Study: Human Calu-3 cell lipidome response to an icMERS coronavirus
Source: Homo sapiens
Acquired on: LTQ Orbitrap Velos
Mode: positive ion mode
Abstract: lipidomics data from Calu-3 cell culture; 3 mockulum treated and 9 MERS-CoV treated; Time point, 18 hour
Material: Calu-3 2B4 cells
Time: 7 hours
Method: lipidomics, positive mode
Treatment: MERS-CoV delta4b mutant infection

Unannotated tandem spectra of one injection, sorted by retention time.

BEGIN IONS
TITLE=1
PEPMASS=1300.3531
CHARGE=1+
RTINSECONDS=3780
1265.2910 999
1264.3823 510
END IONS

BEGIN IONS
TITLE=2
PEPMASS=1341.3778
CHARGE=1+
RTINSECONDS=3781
1325.2753 999
1323.4235 752
1120.3387 482
1253.1481 420
1282.1545 365
1127.2690 328
905.6969 323
946.4953 316
1128.2203 311
1266.2490 290
804.6168 278
1324.2916 272
1270.8329 259
297.3452 257
967.8848 254
797.7601 249
1194.1477 248
1163.8136 246
END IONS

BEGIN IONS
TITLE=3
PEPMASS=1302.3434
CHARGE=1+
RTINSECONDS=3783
1302.4011 999
1301.4786 877
END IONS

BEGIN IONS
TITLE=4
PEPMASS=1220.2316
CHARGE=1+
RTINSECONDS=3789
1058.0647 999
1202.1080 717
1177.8938 633
1185.4155 416
1188.1022 408
1203.1001 389
802.6684 336
1116.2135 311
1160.3883 300
1132.3298 285
779.8425 282
1135.3994 280
376.2845 248
1127.3820 247
879.1421 241
904.7067 219
463.2702 216
483.1548 213
END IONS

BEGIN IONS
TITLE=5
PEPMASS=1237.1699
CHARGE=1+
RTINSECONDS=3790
1189.0916 999
1220.8584 489
1114.9030 410
1100.9902 307
1205.2882 297
1131.0082 285
1203.1204 215
1204.6304 185
1129.7838 75
1219.6704 63
802.7230 57
1115.7393 45
865.8704 44
1012.9554 43
800.3038 39
1077.5366 39
1153.8448 37
966.1306 35
END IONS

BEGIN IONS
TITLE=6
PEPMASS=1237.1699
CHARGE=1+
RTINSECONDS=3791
1188.1166 999
1204.0858 554
1220.2219 520
1100.2162 495
1114.1871 323
1202.0402 231
1130.3119 193
1219.1897 176
802.6950 115
1026.0326 111
1099.2040 87
1109.5042 77
1152.1842 71
1132.8951 59
1202.9858 53
1113.2162 45
803.8425 40
905.8680 38
END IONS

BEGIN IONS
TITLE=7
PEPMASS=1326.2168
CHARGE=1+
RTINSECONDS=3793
1275.0923 999
1187.1039 811
1291.0632 425
1203.1545 309
1201.2058 241
1113.1050 181
1099.1095 177
1219.2366 163
1308.0970 103
1261.0111 64
1309.1562 64
1129.0442 61
1275.8264 60
1025.2289 48
1273.5334 47
1293.3290 46
922.8559 42
1172.9899 41
END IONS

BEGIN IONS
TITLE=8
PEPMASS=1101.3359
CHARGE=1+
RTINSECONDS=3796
1039.1365 999
355.0571 510
356.1019 319
505.0881 293
503.1747 282
429.0707 251
357.0783 231
431.1646 219
430.1619 187
504.1487 164
281.0141 151
341.0510 119
1084.1057 105
1014.0392 101
343.0977 85
579.1585 84
1037.7478 77
267.0352 77
END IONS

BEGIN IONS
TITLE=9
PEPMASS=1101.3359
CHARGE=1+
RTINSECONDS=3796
1038.1426 999
355.0457 643
429.1227 489
503.1790 437
356.1646 379
281.0305 344
504.2379 343
430.1133 286
1013.0964 116
341.0866 113
282.0208 112
578.1882 102
1083.1974 95
266.9816 94
1083.9812 91
1036.8621 90
577.2072 82
325.0666 80
END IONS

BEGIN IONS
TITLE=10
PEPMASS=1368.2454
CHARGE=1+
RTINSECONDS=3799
1349.6786 999
1279.8521 701
1350.7502 613
1283.5647 541
1308.1007 495
1358.9897 262
1352.8024 249
1065.8956 247
877.6913 240
1309.0339 238
1220.3077 228
1240.1464 223
1333.2010 213
1336.8218 209
1324.9243 200
680.5483 190
1145.9032 172
803.5394 169
END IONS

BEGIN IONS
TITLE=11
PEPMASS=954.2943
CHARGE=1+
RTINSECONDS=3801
237.0786 999
238.0791 257
239.0751 199
311.0969 52
163.0601 42
207.0680 31
223.0635 31
END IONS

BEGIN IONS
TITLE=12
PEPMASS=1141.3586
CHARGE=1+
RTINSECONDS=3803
1054.1500 999
966.0593 370
1053.3048 248
980.1570 171
892.1316 90
965.0806 86
979.4560 55
1057.8071 47
1055.1324 38
1124.1014 31
1125.1088 28
878.1441 27
832.1049 23
1082.2030 23
891.1591 23
758.1573 21
END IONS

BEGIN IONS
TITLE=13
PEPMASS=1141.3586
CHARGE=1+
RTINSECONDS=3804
1053.0374 999
965.0280 270
979.0543 158
891.0657 83
1124.0050 33
1123.0162 32
1054.0968 26
END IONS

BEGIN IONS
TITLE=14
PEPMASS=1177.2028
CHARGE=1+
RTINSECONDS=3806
1143.1105 999
1129.1495 280
1041.0565 166
1071.0922 150
1054.9784 135
1161.0614 113
1145.0398 113
1144.0175 107
966.5652 42
967.2086 38
1057.1355 31
1040.1405 31
1069.9081 29
1127.7146 24
1053.1067 24
833.1840 23
END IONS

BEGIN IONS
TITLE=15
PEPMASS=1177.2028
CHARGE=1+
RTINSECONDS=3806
1142.2239 999
1141.5127 347
1128.1503 337
1054.2311 207
1040.1774 180
1143.7245 120
1070.2377 105
1039.1659 81
1144.4528 77
1160.1729 68
1053.4545 61
1127.1720 60
966.1414 46
1069.2699 45
877.9949 31
818.1125 30
952.2047 26
1158.9568 22
END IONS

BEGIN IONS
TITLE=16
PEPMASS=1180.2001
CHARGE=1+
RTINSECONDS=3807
1145.0261 999
1131.0363 511
1043.0254 302
1073.1996 251
1057.0486 192
1147.1005 153
1163.1149 131
969.1992 48
954.8864 37
1071.2010 36
967.2164 34
1091.1888 33
981.9927 30
881.1445 29
1145.7786 29
1162.1256 27
1131.7480 22
968.5242 21
END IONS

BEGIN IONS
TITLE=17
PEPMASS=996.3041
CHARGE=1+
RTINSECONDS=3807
371.0766 999
445.1216 879
355.0425 776
429.0764 529
341.0178 468
519.1003 244
266.9212 228
280.9931 204
324.9853 149
503.1058 144
908.0618 108
251.0071 90
284.9401 62
415.0871 58
359.0646 54
268.9443 52
298.9854 39
977.8625 38
END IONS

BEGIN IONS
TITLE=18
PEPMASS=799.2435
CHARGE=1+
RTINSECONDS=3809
739.6078 999
183.9731 676
781.6975 203
740.6390 194
657.6944 160
780.7604 152
738.6655 152
755.6461 152
697.6113 96
756.5850 94
591.7204 90
658.6620 78
710.7753 77
618.8135 60
613.5745 54
614.6543 49
711.5876 49
421.4426 48
END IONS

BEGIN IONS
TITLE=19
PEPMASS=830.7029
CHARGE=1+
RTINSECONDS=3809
184.0728 999
650.6428 193
787.5578 130
689.5829 102
164.0080 92
120.9658 63
463.2201 50
185.0766 46
363.3609 33
124.9994 30
284.2928 22
END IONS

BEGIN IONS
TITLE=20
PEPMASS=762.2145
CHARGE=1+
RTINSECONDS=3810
184.0728 999
283.0475 567
281.0503 481
149.0445 461
343.0146 458
221.0838 341
282.0511 323
417.0333 289
301.0581 272
147.0652 267
357.0668 236
341.0168 221
223.0802 214
299.0608 211
342.0172 208
361.0253 204
344.0145 187
284.0477 178
END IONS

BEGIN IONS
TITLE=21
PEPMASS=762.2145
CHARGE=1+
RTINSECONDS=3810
283.0742 999
505.2113 889
507.1750 888
281.0913 709
506.1996 664
431.1783 590
282.1024 565
620.7257 356
433.1559 327
284.0835 314
432.1675 308
504.2208 257
430.1906 226
343.0746 198
285.0685 197
184.0529 179
357.1480 150
429.1633 143
END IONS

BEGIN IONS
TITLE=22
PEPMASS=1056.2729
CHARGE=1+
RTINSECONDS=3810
355.0686 999
341.0172 502
281.0498 451
266.9981 318
285.0089 291
359.0276 254
149.0441 199
299.0593 191
429.0870 128
147.0654 127
791.8804 120
223.0638 118
225.0421 112
221.0825 87
207.0311 73
536.9573 54
789.8863 54
371.0970 52
END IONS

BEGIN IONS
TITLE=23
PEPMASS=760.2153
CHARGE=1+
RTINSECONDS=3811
281.0501 999
149.0445 622
341.0166 586
221.0837 533
283.0471 491
299.0604 477
343.0144 450
417.0334 429
147.0652 366
282.0508 352
355.0686 318
342.0171 300
415.0348 289
359.0275 244
357.0666 243
361.0249 235
225.0423 234
184.0728 232
END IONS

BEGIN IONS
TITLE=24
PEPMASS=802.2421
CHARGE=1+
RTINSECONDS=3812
183.9303 999
661.7448 302
184.8616 126
783.8383 94
660.7334 76
759.6322 62
714.9433 57
603.6180 55
784.7694 25
END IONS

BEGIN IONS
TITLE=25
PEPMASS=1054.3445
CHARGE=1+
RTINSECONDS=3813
966.0894 999
503.1144 366
429.0792 366
892.0704 288
355.0418 241
963.2684 187
965.2467 163
281.0187 116
832.1147 113
962.6190 100
340.9408 84
891.0247 70
758.1702 69
371.1457 64
878.1639 62
445.1881 45
877.5532 39
429.7241 34
END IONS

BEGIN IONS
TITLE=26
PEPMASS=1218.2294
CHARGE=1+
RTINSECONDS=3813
1056.1421 999
1157.8833 830
1130.0492 824
1016.8092 818
1177.5275 772
1014.7497 748
1201.0509 685
1041.0656 644
1085.9670 620
876.7830 532
1174.0734 499
624.2894 460
564.4905 460
703.4450 440
774.1161 407
1031.7808 405
1056.9927 388
901.7806 380
END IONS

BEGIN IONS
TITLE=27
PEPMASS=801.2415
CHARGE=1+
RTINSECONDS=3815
183.9957 999
185.0157 107
659.7802 96
783.7574 51
660.8162 43
782.7809 37
677.7313 23
END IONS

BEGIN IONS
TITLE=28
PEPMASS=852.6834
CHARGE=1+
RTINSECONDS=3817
852.6879 999
184.0730 129
185.0768 5
END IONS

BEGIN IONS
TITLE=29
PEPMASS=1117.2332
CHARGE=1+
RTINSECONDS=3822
995.1732 999
1069.1405 797
1101.2271 493
1083.1127 366
1011.1748 339
981.1176 313
622.7958 282
1085.1943 271
994.4106 244
907.1383 174
1100.4209 124
1010.4423 112
893.1296 89
993.3160 66
980.2008 63
1067.9000 60
1084.2640 50
906.4129 34
END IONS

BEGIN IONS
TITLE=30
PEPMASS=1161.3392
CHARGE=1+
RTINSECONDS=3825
1113.2399 999
355.1892 825
430.1740 619
429.1703 609
1111.2687 430
1144.2388 196
505.5859 188
860.6373 165
1132.7577 130
431.2010 128
1126.4302 115
892.7935 109
1072.1237 107
281.0396 100
502.9857 96
1127.3389 94
300.0413 90
666.9882 86
END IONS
